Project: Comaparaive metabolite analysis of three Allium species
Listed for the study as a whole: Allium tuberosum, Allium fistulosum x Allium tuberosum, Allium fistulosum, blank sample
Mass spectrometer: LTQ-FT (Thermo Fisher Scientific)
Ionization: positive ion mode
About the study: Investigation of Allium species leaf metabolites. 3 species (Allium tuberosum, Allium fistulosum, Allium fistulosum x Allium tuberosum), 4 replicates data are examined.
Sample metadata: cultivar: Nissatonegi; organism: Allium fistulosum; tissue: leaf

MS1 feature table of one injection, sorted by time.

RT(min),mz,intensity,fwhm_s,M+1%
35.16,810.951,2.6e4,61,-
35.20,264.090,6.6e4,103,-
35.20,505.099,3.0e4,70,-
35.20,142.097,2.7e4,11,-
35.20,389.121,9.4e3,26,-
35.23,558.920,3.0e4,11,-
35.23,1350.466,1.6e4,15,-
35.26,608.071,7.5e4,166,-
35.29,242.074,5.5e4,13,-
35.29,381.035,3.4e4,90,-
35.29,380.025,1.3e4,14,-
35.32,818.412,1.6e4,18,-
35.32,282.096,1.2e4,25,-
35.35,242.077,2.4e4,7,-
35.35,579.118,2.2e4,49,-
35.35,309.998,2.1e4,45,-
35.35,563.055,1.8e4,29,-
35.35,1101.661,1.7e4,22,-
35.41,415.018,2.9e4,52,-
35.41,811.452,1.5e4,23,-
35.41,380.042,1.3e4,11,-
35.44,810.933,4.8e4,106,-
35.44,1027.294,2.1e4,16,-
35.44,241.070,2.0e4,28,-
35.44,536.049,1.4e4,61,-
35.46,265.090,1.6e4,18,-
35.49,558.585,4.1e4,38,-
35.49,249.206,3.2e4,35,-
35.49,609.310,1.8e4,39,-
35.49,559.254,1.4e4,19,-
35.52,282.103,2.2e4,33,-
35.52,470.357,1.9e4,45,-
35.52,389.116,1.9e4,50,-
35.52,282.097,1.1e4,20,-
35.55,317.090,6.5e4,90,-
35.55,391.112,1.8e4,22,-
35.58,633.977,2.2e4,113,-
35.58,241.079,9.6e3,19,-
35.62,223.064,7.1e4,19,-
35.62,1201.899,6.8e4,37,77
35.62,972.303,6.3e4,20,-
35.62,1215.127,5.6e4,23,91
35.62,1201.648,4.7e4,37,76
35.62,376.032,2.6e4,78,-
35.62,317.099,1.5e4,32,-
35.65,972.704,6.5e4,34,-
35.65,1214.875,3.8e4,19,176
35.65,489.037,3.7e4,70,-
35.65,682.090,3.3e4,80,-
35.65,1201.399,2.6e4,14,-
35.68,972.478,1.8e4,15,-
35.68,818.915,1.7e4,14,-
35.68,223.015,1.7e4,19,-
35.68,629.193,1.2e4,7,-
35.71,1202.149,6.8e4,41,-
35.71,973.105,3.5e4,19,-
35.71,609.070,3.2e4,35,-
35.71,415.018,2.5e4,50,-
35.71,1202.106,1.5e4,13,-
35.73,972.504,7.5e4,37,-
35.73,283.104,2.0e4,26,-
35.76,972.905,4.8e4,30,-
35.76,382.029,2.4e4,78,-
35.79,318.293,6.0e4,8,-
35.79,464.134,1.9e4,17,-
35.82,308.000,2.4e4,73,-
35.82,612.290,1.5e4,19,-
35.87,480.157,4.2e4,136,-
35.87,1202.362,1.1e4,12,-
35.93,1202.900,1.3e4,11,-
35.96,316.087,1.6e4,47,-
35.96,235.190,1.0e4,12,-
35.99,810.343,1.6e4,48,-
36.02,318.089,1.6e4,45,-
36.02,236.185,9.8e3,28,-
36.09,558.920,3.8e4,10,-
36.12,554.176,4.3e4,48,-
36.12,266.232,3.1e4,24,-
36.12,406.138,1.6e4,15,-
36.15,380.036,2.5e4,78,-
36.15,227.983,2.0e4,17,-
36.18,381.035,3.6e4,7,-
36.18,297.082,2.9e4,51,-
36.18,389.117,2.8e4,28,-
36.21,338.109,1.6e4,24,-
36.21,811.453,1.2e4,13,-
36.21,317.094,1.1e4,25,-
36.21,609.070,1.0e4,18,-
36.24,378.043,1.6e4,82,-
36.27,241.074,5.3e4,18,-
36.27,409.031,2.3e4,27,-
36.27,540.604,1.9e4,10,-
36.31,224.012,7.6e4,33,-
36.31,694.401,6.3e4,10,-
36.31,659.364,4.8e4,8,-
36.31,366.150,3.5e4,10,-
36.31,1124.680,2.0e4,8,-
36.31,389.104,1.8e4,24,-
36.34,1048.570,3.3e4,10,-
36.34,374.094,2.9e4,8,-
36.34,1131.467,2.6e4,10,-
36.34,818.914,1.5e4,20,-
36.34,463.136,1.0e4,18,-
36.38,541.281,3.2e4,43,-
36.38,811.436,2.1e4,245,-
36.38,267.236,1.6e4,12,-
36.41,628.194,3.2e4,50,49
36.41,810.845,1.5e4,73,-
36.45,419.191,2.1e4,50,-
36.45,280.248,1.8e4,18,-
36.45,612.289,1.4e4,29,-
36.48,409.031,1.8e4,17,-
36.48,338.109,1.4e4,11,-
36.51,342.068,4.6e4,10,-
36.51,933.315,2.8e4,10,-
36.51,142.097,2.5e4,35,-
36.51,578.311,2.3e4,51,-
36.54,559.215,7.0e4,10,-
36.54,325.042,3.2e4,8,-
36.54,356.084,2.4e4,8,-
36.54,1120.728,1.8e4,34,-
36.57,376.046,1.8e4,10,-
36.59,390.111,6.6e4,196,-
36.59,617.420,4.1e4,10,-
36.59,374.094,3.6e4,7,-
36.62,609.258,5.1e4,12,-
36.62,465.127,2.3e4,15,-
36.62,378.029,2.3e4,73,-
36.65,435.063,4.2e4,12,-
36.65,294.112,4.1e4,12,-
36.68,505.146,3.2e4,9,-
36.68,380.023,1.5e4,28,-
36.70,1123.677,5.2e4,15,52
36.70,394.037,4.6e4,14,-
36.70,253.076,1.8e4,13,-
36.73,764.207,5.7e4,8,-
36.73,762.211,5.7e4,7,-
36.73,404.207,5.1e4,10,-
36.76,995.453,8.4e4,12,75
36.76,389.116,2.9e4,28,-
36.76,309.998,2.6e4,28,-
36.79,236.184,5.5e4,15,-
36.82,317.090,7.7e4,89,-
36.82,294.264,3.7e4,12,-
36.82,558.585,2.9e4,9,-
36.84,280.248,7.6e4,21,-
36.84,389.105,1.1e4,16,-
36.87,349.131,5.5e4,14,-
36.87,610.294,3.2e4,38,-
36.87,810.344,1.7e4,19,73
36.90,476.277,3.6e4,6,-
36.90,558.920,2.5e4,18,-
36.92,578.311,2.2e4,20,-
36.95,224.012,7.9e4,14,-
36.95,271.188,2.9e4,16,-
36.95,811.376,2.3e4,72,-
36.97,391.113,1.2e4,44,-
37.00,756.109,1.7e4,14,-
37.02,677.374,6.4e4,9,27
37.02,1350.415,2.1e4,15,-
37.05,224.012,8.3e4,44,-
37.05,381.035,3.7e4,83,-
37.05,1102.668,1.6e4,23,-
37.08,518.325,6.3e4,10,-
37.08,227.983,1.8e4,44,-
37.08,1118.693,1.4e4,19,-
37.12,224.012,6.2e4,15,-
37.12,812.419,3.2e4,45,-
37.12,142.097,3.1e4,24,-
37.15,1114.464,3.9e4,17,-
37.15,380.036,1.9e4,37,-
37.15,870.475,1.9e4,11,-
37.15,811.388,1.3e4,21,-
37.15,870.455,1.2e4,15,-
37.15,316.087,1.2e4,22,-
37.19,555.750,7.6e4,15,77
37.19,729.290,4.4e4,13,-
37.19,833.470,4.1e4,13,-
37.19,568.278,3.8e4,11,90
37.19,1042.482,3.7e4,11,60
37.19,577.374,3.5e4,11,-
37.19,1032.547,3.2e4,13,-
37.19,576.775,3.0e4,13,-
37.19,378.028,2.8e4,16,-
37.19,1115.440,1.9e4,13,-
37.19,338.109,1.8e4,31,-
37.19,702.214,1.5e4,26,-
37.22,415.321,6.9e4,11,42
37.22,1015.578,6.0e4,13,48
37.22,315.089,4.0e4,78,-
37.22,1318.190,3.9e4,11,-
37.22,619.245,3.5e4,15,-
37.22,575.766,3.1e4,13,-
37.22,1318.691,2.6e4,13,-
37.22,692.281,2.6e4,13,94
37.22,1350.086,1.5e4,19,-
37.22,463.119,1.3e4,52,-
37.22,1016.473,1.2e4,15,-
37.26,316.087,1.0e4,39,-
37.29,541.282,3.7e4,13,-
37.29,885.486,3.6e4,11,-
37.29,380.041,1.1e4,26,-
37.33,481.156,1.7e4,45,-
37.33,470.357,1.6e4,23,-
37.33,406.138,1.1e4,23,-
37.37,142.097,2.4e4,39,-
37.37,463.137,1.3e4,34,-
37.37,483.048,1.2e4,26,-
37.40,224.012,6.4e4,16,-
37.40,617.420,3.9e4,13,-
37.43,489.036,2.5e4,21,-
37.43,609.241,1.6e4,44,-
37.43,224.009,9.6e3,11,-
37.43,266.235,9.5e3,11,-
37.46,608.071,1.5e4,15,-
37.46,378.043,1.5e4,56,-
37.46,389.106,1.4e4,21,-
37.49,332.316,3.2e4,7,-
37.49,607.265,1.0e4,16,-
37.59,811.918,7.8e4,831,-
37.59,810.342,2.0e4,33,-
37.62,625.275,1.8e4,37,-
37.62,223.064,1.5e4,27,-
37.62,389.100,1.0e4,17,-
37.65,811.387,1.8e4,13,-
37.68,390.112,8.3e4,42,-
37.68,282.101,1.2e4,8,-
37.71,518.324,4.7e4,10,-
37.71,223.517,1.5e4,10,-
37.71,224.013,1.0e4,13,-
37.74,317.090,7.5e4,41,-
37.74,1119.727,4.5e4,294,-
37.74,380.023,1.1e4,59,-
37.78,613.165,2.0e4,36,-
37.78,630.191,1.4e4,28,-
37.81,540.947,6.5e4,207,-
37.81,235.183,4.9e4,8,-
37.81,227.983,1.5e4,23,-
37.81,317.095,1.3e4,64,-
37.84,612.290,1.5e4,36,-
37.84,811.938,9.5e3,27,-
37.87,224.012,7.6e4,19,-
37.87,378.039,4.1e4,80,-
37.87,1132.738,2.0e4,59,71
37.87,1101.731,1.3e4,34,-
37.87,380.025,1.2e4,11,-
37.90,578.812,1.9e4,27,-
37.90,239.212,1.6e4,15,-
37.94,266.232,4.6e4,32,-
37.94,1139.652,1.6e4,32,-
37.94,559.254,1.3e4,17,-
37.97,810.934,4.3e4,112,52
37.97,142.097,2.5e4,19,-
38.00,608.071,1.6e4,19,-
38.00,389.104,1.3e4,17,-
38.03,224.012,7.6e4,9,-
38.03,376.043,5.3e4,11,-
38.03,810.376,4.2e4,48,-
38.03,609.320,9.8e3,17,-
38.06,249.206,4.5e4,11,-
38.09,558.585,3.2e4,49,94
38.09,419.191,2.3e4,21,-
38.09,609.240,1.6e4,25,-
38.09,227.982,1.6e4,11,-
38.16,810.844,1.5e4,75,-
38.22,266.233,3.8e4,66,-
38.22,318.093,1.0e4,13,-
38.25,642.211,1.2e4,10,-
38.28,318.089,2.1e4,28,-
38.28,389.105,2.0e4,24,-
38.28,812.421,2.0e4,44,-
38.28,483.050,1.7e4,27,-
38.32,1120.730,2.0e4,28,-
38.32,241.074,1.7e4,11,-
38.32,236.164,1.5e4,13,-
38.35,142.097,2.8e4,35,-
38.38,470.357,1.6e4,34,-
38.38,391.284,1.5e4,74,-
38.41,610.294,3.5e4,78,-
38.41,297.082,3.4e4,41,-
38.41,414.010,1.7e4,94,-
38.45,480.157,4.4e4,82,-
38.45,343.266,1.6e4,34,-
38.48,577.373,4.9e4,8,-
38.48,241.074,1.9e4,64,-
38.52,870.476,5.3e4,12,-
38.52,398.314,5.3e4,8,-
38.52,869.513,5.1e4,10,48
38.52,315.089,4.6e4,41,-
38.52,833.470,4.3e4,10,-
38.52,249.206,4.1e4,41,-
38.52,495.249,3.1e4,17,-
38.52,481.158,2.6e4,14,-
38.52,482.721,2.6e4,14,-
38.52,870.456,2.2e4,14,-
38.52,540.604,2.1e4,16,-
38.52,869.405,1.3e4,10,-
38.52,503.743,1.3e4,10,-
38.55,415.321,7.7e4,10,44
38.55,1010.442,4.8e4,15,49
38.55,721.417,4.3e4,8,-
38.55,1183.577,4.1e4,13,68
38.55,1244.660,3.2e4,15,136
38.55,227.983,1.5e4,37,-
38.55,380.026,1.2e4,37,-
38.59,376.042,5.0e4,25,-
38.59,376.032,3.5e4,36,-
38.59,378.029,2.9e4,31,-
38.59,656.260,2.7e4,13,-
38.59,555.175,2.4e4,58,-
38.59,1101.665,1.5e4,8,-
38.59,667.176,1.4e4,18,-
38.66,609.240,1.6e4,57,-
38.66,512.272,1.1e4,11,-
38.69,266.234,2.0e4,12,-
38.72,224.012,5.7e4,13,-
38.72,599.430,1.4e4,13,-
38.74,541.275,1.4e4,15,-
38.77,599.400,8.0e4,12,-
38.77,810.844,1.1e4,16,-
38.80,1139.653,1.5e4,18,-
38.80,1118.688,1.2e4,21,-
38.82,237.044,2.3e4,21,-
38.85,224.012,6.8e4,9,-
38.85,317.094,2.1e4,21,-
38.91,464.130,4.9e4,128,-
38.91,810.372,4.0e4,35,-
38.91,463.136,2.0e4,11,-
38.91,392.108,1.1e4,25,-
38.94,482.154,1.4e4,38,-
39.00,315.096,6.7e4,13,-
39.00,376.028,2.3e4,39,-
39.00,463.122,1.6e4,15,-
39.00,318.093,1.5e4,15,-
39.00,512.272,1.2e4,8,-
39.03,409.031,3.4e4,219,-
39.03,329.005,1.3e4,14,-
39.06,389.116,3.7e4,116,-
39.10,1133.743,1.7e4,23,-
39.13,346.332,4.7e4,10,-
39.13,810.876,3.7e4,111,-
39.13,882.435,2.0e4,8,-
39.16,872.501,4.7e4,12,33
39.16,496.227,4.5e4,8,51
39.16,955.399,4.3e4,17,60
39.16,378.039,4.2e4,111,-
39.16,397.310,3.0e4,8,-
39.16,516.740,2.6e4,14,-
39.16,343.266,2.0e4,10,-
39.16,280.248,1.4e4,69,-
39.16,380.043,1.0e4,16,-
39.20,224.012,6.0e4,10,-
39.20,381.035,4.1e4,111,-
39.20,541.281,3.6e4,70,-
39.20,1495.659,1.8e4,13,-
39.23,315.089,4.3e4,58,-
39.23,380.037,2.1e4,23,-
39.23,1120.730,1.7e4,76,-
39.26,376.043,5.0e4,17,-
39.26,558.919,2.1e4,20,-
39.26,818.414,1.6e4,21,-
39.26,811.387,1.5e4,19,-
39.26,757.110,1.3e4,9,-
39.29,317.098,9.5e3,22,-
39.32,224.012,7.8e4,41,-
39.32,463.118,1.4e4,31,-
39.32,540.621,1.3e4,24,-
39.35,683.090,2.1e4,19,-
39.35,607.265,1.3e4,67,-
39.38,623.214,2.4e4,9,-
39.41,316.088,1.4e4,127,-
39.47,555.174,1.8e4,9,-
39.47,414.010,1.4e4,54,-
39.47,563.055,1.3e4,41,-
39.47,810.468,1.1e4,39,-
39.47,223.518,1.1e4,24,-
39.51,723.431,6.6e4,11,51
39.51,496.227,3.7e4,13,89
39.51,249.206,3.4e4,18,-
39.51,541.281,3.1e4,22,-
39.51,578.311,2.2e4,70,-
39.51,391.284,1.7e4,13,-
39.54,855.474,4.7e4,9,-
39.54,376.032,2.8e4,30,-
39.54,647.267,2.3e4,7,-
39.54,609.240,1.4e4,28,-
39.54,956.402,1.4e4,11,-
39.54,538.155,1.3e4,28,-
39.54,482.153,1.2e4,16,-
39.54,316.100,1.2e4,15,-
39.54,224.013,1.1e4,9,-
39.57,266.233,3.0e4,22,-
39.57,264.090,2.4e4,107,-
39.57,1139.652,1.5e4,39,-
39.60,249.206,4.2e4,27,-
39.63,330.337,4.8e4,9,-
39.63,379.043,1.2e4,44,-
39.66,389.106,2.7e4,22,-
39.66,463.139,1.6e4,11,-
39.66,811.386,1.1e4,13,-
